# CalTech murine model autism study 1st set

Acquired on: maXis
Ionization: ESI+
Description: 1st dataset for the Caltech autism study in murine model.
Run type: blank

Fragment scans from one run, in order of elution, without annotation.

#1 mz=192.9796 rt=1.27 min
major (15-100%): 132.9594,148.9899,149.9752,150.9711,162.9701,164.9828,174.9715,192.9773
minor (0-15%): 114.9646,135.0434

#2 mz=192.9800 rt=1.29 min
major (15-100%): 132.9598,150.9674,164.9869,174.9726,174.9935,192.9796
minor (0-15%): 116.9642,127.0419,146.9972,168.9787

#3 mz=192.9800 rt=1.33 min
major (15-100%): 132.9564,146.9725,148.9934,150.9664,164.9817,171.9856,173.9850,174.9726,192.9791
minor (0-15%): 165.0692

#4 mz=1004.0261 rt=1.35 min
major (15-100%): 84.0805,943.9906,945.0002
minor (0-15%): 175.0700,384.9243,677.9686,696.7136,711.8093,770.8273,943.8032

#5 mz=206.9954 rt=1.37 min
major (15-100%): 164.9831,189.0038,206.9943
minor (0-15%): 90.9412,133.9599,135.9493,146.9694,150.9673,177.9835,197.0095

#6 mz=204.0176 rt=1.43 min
major (15-100%): 116.9607,116.9877,142.9518,156.9756,158.0150,158.9742,176.9873
minor (0-15%): 132.9590,159.9638,179.9617

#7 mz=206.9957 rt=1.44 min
major (15-100%): 164.9787,206.9956
minor (0-15%): 122.0216,136.9753,153.0381,166.9906,178.9671,182.0101,184.9742,189.0117

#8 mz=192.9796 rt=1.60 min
major (15-100%): 86.9521,120.9612,124.0388,132.9566,134.9726,135.0437,150.9656,164.9846,171.9892,192.9798

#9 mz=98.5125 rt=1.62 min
major (15-100%): 78.0001,87.0039,88.9554

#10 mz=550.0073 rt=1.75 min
major (15-100%): 141.0032,509.9358,526.9894,527.4880,537.9655
minor (0-15%): 133.9711,283.8544,474.7260,505.6950,538.5036

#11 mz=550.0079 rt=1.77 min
major (15-100%): 133.9678,526.5070,526.9927
minor (0-15%): 115.9657,136.0627,475.7402,527.4980,538.5031,547.7698,548.2278

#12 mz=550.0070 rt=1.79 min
major (15-100%): 115.9633,133.9712,526.9914,527.5002,538.5004
minor (0-15%): 286.1541,526.4999,527.9937,529.7106,538.0167

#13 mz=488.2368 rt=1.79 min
major (15-100%): 86.0618,171.0781,318.1301,319.1310,485.7153
minor (0-15%): 172.0759,197.1291,413.0520,443.1194,467.4964

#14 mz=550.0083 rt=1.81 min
major (15-100%): 115.9589,133.9741,526.5103,526.9940,527.4936,538.5009
minor (0-15%): 143.0809,247.9305,287.0589,423.9284

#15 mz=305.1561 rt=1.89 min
major (15-100%): 305.1579
minor (0-15%): 89.0545,174.9922,178.0762,195.1457,216.9917,232.9685,234.0195,300.3696,303.1388

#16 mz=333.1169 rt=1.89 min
major (15-100%): 275.1078,333.1164
minor (0-15%): 136.0768,149.0571,170.9035,199.8625,206.0859,241.0663,294.0115,307.9845

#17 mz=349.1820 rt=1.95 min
major (15-100%): 136.0678,159.0806,247.9855,349.1834
minor (0-15%): 117.0657,130.9995,189.0542,257.0160,298.9344,318.0551

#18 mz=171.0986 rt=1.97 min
major (15-100%): 131.9303,131.9476,142.0318,147.9402,148.0151,171.1009
minor (0-15%): 83.0471,145.0323,150.0047,163.0349

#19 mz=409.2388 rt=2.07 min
major (15-100%): 409.2386
minor (0-15%): 86.0984,110.0721,120.0791,129.0999,132.1018,173.0062,209.1019,233.1699,245.1258

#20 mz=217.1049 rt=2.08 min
major (15-100%): 129.9978,155.9718,173.9831,217.1042
minor (0-15%): 132.9546,174.9719,185.1059,188.1203,191.9940,194.1195

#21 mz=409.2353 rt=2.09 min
major (15-100%): 86.0964,120.0797,137.0925,210.2267,245.1265,257.0114,320.1267,340.7099,402.3867,407.1693

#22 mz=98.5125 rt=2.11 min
major (15-100%): 86.0102,87.0039,96.0095

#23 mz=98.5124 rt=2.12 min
major (15-100%): 86.0081,87.0057,96.0098
minor (0-15%): 95.0174

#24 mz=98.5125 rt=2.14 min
major (15-100%): 87.0044,96.0103
minor (0-15%): 86.0069

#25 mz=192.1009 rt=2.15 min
major (15-100%): 135.0431,150.9275,157.0072,167.0248,192.1022
minor (0-15%): 128.0631,131.0009,145.1028

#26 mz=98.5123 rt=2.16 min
major (15-100%): 77.9998,87.0038,95.9879,96.0114
minor (0-15%): 90.9445

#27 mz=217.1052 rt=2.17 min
major (15-100%): 132.9548,150.9684,173.1263,173.9848,174.9851,193.2240,217.1045
minor (0-15%): 117.0153,129.9978,160.0051

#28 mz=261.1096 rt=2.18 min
major (15-100%): 195.0175,261.1123
minor (0-15%): 129.0701,163.1158,177.0075,203.0373,215.1633,219.1012,237.1096,240.0835

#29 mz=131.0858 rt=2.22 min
major (15-100%): 86.0975,91.0542,131.0860
minor (0-15%): 88.0122,98.9757,113.9596,128.0202,128.0625,129.0664

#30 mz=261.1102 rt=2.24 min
major (15-100%): 237.0289,261.1124
minor (0-15%): 167.0171,177.0042,189.9296,193.1277,195.0080,223.0457,236.9987,244.9530

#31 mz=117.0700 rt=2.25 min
major (15-100%): 115.0565,117.0710
minor (0-15%): 74.9397,91.0560

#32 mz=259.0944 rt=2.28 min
major (15-100%): 166.9818,219.0982,237.1087,259.0975
minor (0-15%): 169.0056,170.0470,176.0300,191.1058,198.1260,237.0641

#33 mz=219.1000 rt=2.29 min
major (15-100%): 131.0841,195.0187,219.0981
minor (0-15%): 131.0043,132.0826,141.0456,158.0650,159.0847,168.9936,217.1054

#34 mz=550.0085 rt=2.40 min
major (15-100%): 133.9673,248.9158,342.9239,468.3573,526.5061,526.9967,527.5028,527.9985,545.9565
minor (0-15%): 95.0121

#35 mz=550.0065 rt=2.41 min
major (15-100%): 100.9354,115.9608,196.1463,314.8857,329.0122,440.4696,526.4613,526.5005,526.9902,527.4935

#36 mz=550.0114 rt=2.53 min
major (15-100%): 133.9694,133.9987,151.9769,302.9471,364.9847,399.4329,420.5144,526.4960,526.9875,537.0104

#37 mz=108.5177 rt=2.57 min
major (15-100%): 88.9539,96.0088,98.0110

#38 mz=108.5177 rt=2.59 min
major (15-100%): 96.0087,98.5126
minor (0-15%): 87.0042,97.5164,98.7264,99.9394,105.5265

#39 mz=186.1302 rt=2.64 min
major (15-100%): 131.0861,163.1138,181.1247,184.0905,186.1298
minor (0-15%): 98.9748,100.0660,127.0911,146.1112,181.9579

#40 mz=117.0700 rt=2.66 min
major (15-100%): 115.0554,117.0703

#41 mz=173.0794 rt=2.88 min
major (15-100%): 173.0780
minor (0-15%): 81.0722,90.9078,109.9690,130.9676,131.9335,133.0065,143.9762,153.0710,155.9757

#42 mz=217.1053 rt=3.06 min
major (15-100%): 217.1059
minor (0-15%): 131.9464,133.1048,142.9830,143.0177,151.1509,151.9734,156.8888,169.9464,199.1465

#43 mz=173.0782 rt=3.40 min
major (15-100%): 149.9455,167.0081,173.0766
minor (0-15%): 130.0377,131.9933,132.9546,144.9812,150.0080,155.9693,161.0821

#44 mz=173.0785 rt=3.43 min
major (15-100%): 117.0693,149.9396,155.9743,173.0766
minor (0-15%): 98.0688,112.0229,125.9631,153.9615,154.9640,162.0727

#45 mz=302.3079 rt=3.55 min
major (15-100%): 302.3052
minor (0-15%): 91.0549,106.0869,131.0835,167.0361,214.9259,244.9005,276.9430,292.9015,295.9462

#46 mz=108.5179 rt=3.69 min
major (15-100%): 96.5132,98.5139,105.0172
minor (0-15%): 99.9399

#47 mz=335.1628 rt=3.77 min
major (15-100%): 299.0575,319.8973,335.1645
minor (0-15%): 149.9910,172.9525,229.9123,258.9372,287.7956,289.1597,310.8494

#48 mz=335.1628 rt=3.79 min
major (15-100%): 335.1621
minor (0-15%): 89.0647,119.0317,152.0577,152.8984,166.9033,272.9003,274.9361,292.9238,312.8575

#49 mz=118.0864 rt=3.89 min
major (15-100%): 118.0862
minor (0-15%): 94.9296

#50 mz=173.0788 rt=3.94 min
major (15-100%): 130.9704,149.9418,173.0788
minor (0-15%): 126.9743,133.9571,140.9553,152.1980,155.9525,155.9727,167.9714

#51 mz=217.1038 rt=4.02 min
major (15-100%): 133.9329,217.1033
minor (0-15%): 114.9657,126.9576,150.9705,151.9391,168.9768,174.9576,192.0021,193.9784

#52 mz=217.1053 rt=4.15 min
major (15-100%): 217.1052
minor (0-15%): 130.9891,133.9387,135.9237,137.9947,149.0089,153.9350,174.9587,177.0031,194.0334

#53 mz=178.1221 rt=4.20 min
major (15-100%): 178.1245
minor (0-15%): 98.9784,132.0084,149.0065,149.0599,153.9304,166.0603,167.0210,169.0242,173.9732

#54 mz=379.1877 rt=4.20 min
major (15-100%): 379.1887
minor (0-15%): 121.0505,182.0241,219.1554,251.8531,274.7986,305.7108,319.1547,343.8518,353.2168

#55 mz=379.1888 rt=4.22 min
major (15-100%): 336.1190,379.1904
minor (0-15%): 216.9327,244.9936,250.8544,298.8528,316.9523,331.9546,333.2875,339.9403

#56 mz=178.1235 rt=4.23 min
major (15-100%): 178.1236
minor (0-15%): 91.0570,105.0339,118.9415,119.0344,119.0514,147.0466,149.0134,163.9898,176.0832

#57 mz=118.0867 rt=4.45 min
major (15-100%): 118.0851
minor (0-15%): 107.0204

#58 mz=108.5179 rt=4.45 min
major (15-100%): 77.9981,86.0059,86.0245,87.0035,89.9412,90.9438,94.0138,96.0095,99.0135
minor (0-15%): 99.9503

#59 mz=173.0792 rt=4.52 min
major (15-100%): 173.0789
minor (0-15%): 82.0311,125.9647,127.0740,131.0997,131.9479,132.9717,133.9708,149.9472,171.1115

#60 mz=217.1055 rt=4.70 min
major (15-100%): 217.1062
minor (0-15%): 80.9348,98.9807,151.9434,153.9378,172.0911,173.9881,174.9549,193.0081,210.9848
